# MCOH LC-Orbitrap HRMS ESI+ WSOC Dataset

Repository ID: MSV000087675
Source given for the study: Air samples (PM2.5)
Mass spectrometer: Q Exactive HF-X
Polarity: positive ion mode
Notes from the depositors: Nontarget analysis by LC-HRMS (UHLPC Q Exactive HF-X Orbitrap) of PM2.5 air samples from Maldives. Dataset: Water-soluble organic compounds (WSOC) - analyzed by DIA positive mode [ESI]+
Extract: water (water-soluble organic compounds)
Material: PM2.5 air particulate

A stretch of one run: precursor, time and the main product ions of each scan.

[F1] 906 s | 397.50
(55.0545,70);(59.0606,999);(67.0543,82);(79.0590,79);(81.0772,74);(91.0593,117);(98.9875,861);(105.0710,70);(119.0855,67);(174.9921,62)

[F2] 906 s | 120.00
(55.0545,332);(58.0653,421);(59.0493,403);(59.0731,320);(60.0445,282);(65.0386,527);(67.0543,315);(79.0589,315);(91.0593,544);(98.9874,999)

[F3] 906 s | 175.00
(55.0545,480);(65.0386,989);(81.0771,475);(83.0929,490);(91.0593,663);(105.0710,487);(119.0854,468);(121.0283,507);(149.0231,999);(163.0387,506)

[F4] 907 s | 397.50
(55.0545,61);(59.0606,999);(67.0543,80);(79.0589,78);(81.0772,73);(91.0593,117);(95.0897,56);(98.9874,628);(105.0710,66);(119.0854,65)

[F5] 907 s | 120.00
(55.0545,430);(58.0653,488);(59.0493,540);(59.0731,385);(60.0446,366);(65.0387,798);(67.0543,414);(79.0589,379);(91.0593,731);(98.9874,999)

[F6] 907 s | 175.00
(55.0545,418);(65.0387,867);(83.0929,401);(91.0593,554);(95.0533,384);(95.0897,407);(105.0710,411);(121.0283,543);(149.0232,999);(163.0387,510)

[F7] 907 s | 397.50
(55.0545,64);(59.0606,999);(67.0543,86);(79.0589,79);(81.0772,78);(91.0593,129);(95.0897,58);(98.9874,504);(105.0710,72);(119.0855,66)

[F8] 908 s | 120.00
(55.0545,524);(58.0653,694);(59.0493,585);(59.0731,490);(60.0446,419);(65.0387,946);(67.0543,548);(79.0589,490);(91.0593,854);(98.9874,999)

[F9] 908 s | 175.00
(55.0545,434);(65.0387,960);(81.0772,463);(83.0929,449);(91.0593,524);(95.0534,386);(95.0897,451);(121.0283,543);(149.0232,999);(163.0388,523)

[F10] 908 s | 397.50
(55.0545,66);(59.0606,999);(67.0543,83);(79.0589,75);(81.0772,77);(91.0593,122);(95.0897,53);(98.9874,381);(105.0710,65);(119.0854,53)

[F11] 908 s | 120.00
(55.0545,640);(58.0653,667);(59.0493,703);(59.0731,567);(65.0386,882);(67.0543,659);(79.0589,547);(91.0593,999);(98.9874,938);(118.0861,478)

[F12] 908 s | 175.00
(55.0545,525);(65.0387,913);(81.0772,578);(83.0930,521);(91.0593,669);(95.0898,623);(105.0710,453);(121.0284,585);(149.0232,999);(163.0388,552)
